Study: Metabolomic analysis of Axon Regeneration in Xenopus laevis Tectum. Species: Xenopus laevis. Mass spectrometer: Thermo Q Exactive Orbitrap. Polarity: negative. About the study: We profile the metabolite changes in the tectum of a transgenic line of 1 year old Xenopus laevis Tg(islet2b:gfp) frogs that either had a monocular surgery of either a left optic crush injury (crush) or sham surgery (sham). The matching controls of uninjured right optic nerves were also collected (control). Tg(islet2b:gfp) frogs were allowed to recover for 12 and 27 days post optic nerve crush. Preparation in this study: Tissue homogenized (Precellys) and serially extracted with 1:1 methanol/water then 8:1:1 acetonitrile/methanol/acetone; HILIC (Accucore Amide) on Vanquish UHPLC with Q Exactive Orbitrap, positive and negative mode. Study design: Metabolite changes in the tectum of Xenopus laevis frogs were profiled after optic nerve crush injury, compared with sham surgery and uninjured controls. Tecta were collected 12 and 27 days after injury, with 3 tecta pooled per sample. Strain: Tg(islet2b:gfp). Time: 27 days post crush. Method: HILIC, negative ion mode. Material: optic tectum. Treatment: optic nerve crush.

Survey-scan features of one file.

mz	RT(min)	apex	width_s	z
225.7955	2.70	2.2e5	7	-
118.0135	2.70	2.1e5	4	-
125.8992	2.70	2.1e5	3	-
212.9788	2.70	2.0e5	9	-
178.8148	2.70	1.9e5	8	-
139.0010	2.70	1.8e5	5	-
125.8980	2.70	1.8e5	6	-
224.8267	2.70	1.6e5	7	-
345.1836	2.70	1.5e5	9	-
219.0904	2.70	1.5e5	4	-
162.9816	2.70	1.4e5	19	-
135.9700	2.70	1.4e5	6	-
130.0135	2.70	1.4e5	5	-
386.0749	2.70	1.3e5	6	-
176.8167	2.70	1.3e5	8	-
236.0869	2.70	1.2e5	4	-
191.8545	2.70	1.2e5	7	-
222.8296	2.70	1.2e5	10	-
249.9420	2.70	1.1e5	7	-
264.1356	2.70	1.1e5	13	-
159.8686	2.70	1.0e5	9	-
206.0125	2.70	9.6e4	4	-
170.8701	2.70	9.5e4	7	-
231.9317	2.70	8.5e4	10	-
287.1516	2.70	6.4e4	13	-
314.1126	2.70	5.0e4	3	-
300.0968	2.70	4.9e4	8	-
172.0834	2.72	3.0e5	14	-
91.0182	2.72	2.0e5	4	-
135.0748	2.72	1.6e5	6	-
155.9697	2.72	1.5e5	6	-
172.0809	2.72	1.2e5	12	-
164.0040	2.72	1.0e5	7	-
241.7578	2.72	9.7e4	12	-
87.7138	2.72	8.0e4	18	-
762.5090	2.72	6.2e4	6	-
243.7553	2.72	6.2e4	13	-
158.8457	2.72	5.5e4	7	-
177.8649	2.72	5.4e4	6	-
336.0782	2.72	4.6e4	8	-
91.0254	2.73	3.1e5	6	-
90.9788	2.73	2.2e5	5	-
90.9776	2.73	1.1e5	6	-
90.9326	2.73	9.0e4	16	-
789.4278	2.73	4.8e4	7	-
991.6915	2.73	3.8e4	10	-
188.9325	2.75	1.4e5	8	-
311.1689	2.75	6.5e4	8	-
138.8591	2.77	1.8e5	4	-
189.9310	2.77	1.7e5	10	-
216.8768	2.77	1.3e5	6	-
180.8990	2.77	1.1e5	14	-
157.8702	2.77	9.1e4	9	-
173.0936	2.77	8.3e4	12	-
172.0936	2.77	7.8e4	9	-
142.8957	2.77	6.9e4	10	-
194.9881	2.77	6.2e4	9	-
957.3028	2.77	4.5e4	7	-
275.8243	2.77	4.3e4	6	-
241.8988	2.77	4.2e4	6	-
261.1439	2.77	3.9e4	12	-
344.9793	2.77	3.8e4	7	-
192.9283	2.79	8.1e4	9	-
87.7167	2.79	6.4e4	20	-
145.9407	2.79	5.1e4	7	-
135.0748	2.80	2.5e5	9	-
87.7152	2.80	8.3e4	18	-
116.0206	2.80	3.9e4	10	-
107.9927	2.84	3.4e5	9	-
91.0178	2.86	2.4e5	7	-
91.0156	2.87	1.1e5	21	-
91.0209	2.87	9.6e4	4	-
90.9097	2.87	8.1e4	9	-
789.4651	2.87	7.0e4	7	-
87.7172	2.89	6.9e4	12	-
789.4368	2.91	8.3e4	18	-
91.4906	2.93	1.0e5	22	-
90.5180	2.93	9.6e4	26	-
258.0467	2.94	3.4e5	8	-
207.8364	2.94	3.2e5	7	-
260.1406	2.94	3.2e5	6	-
255.8222	2.94	2.7e5	20	-
84.0078	2.94	2.7e5	7	-
156.0556	2.94	2.5e5	4	-
345.1836	2.94	2.1e5	6	-
134.0462	2.94	1.9e5	25	-
219.0901	2.94	1.0e5	4	-
130.0135	2.94	8.9e4	4	-
150.0664	2.94	8.5e4	18	-
790.5407	2.94	8.0e4	8	-
188.8969	2.94	7.7e4	4	-
386.0748	2.94	7.7e4	8	-
125.0233	2.94	6.5e4	9	-
247.0659	2.94	6.4e4	7	-
90.9863	2.96	2.4e5	4	-
381.1604	2.96	1.2e5	8	-
259.8164	2.96	9.7e4	9	-
328.1282	2.96	9.7e4	4	-
203.7987	2.96	9.6e4	12	-
325.1846	2.96	7.6e4	13	-
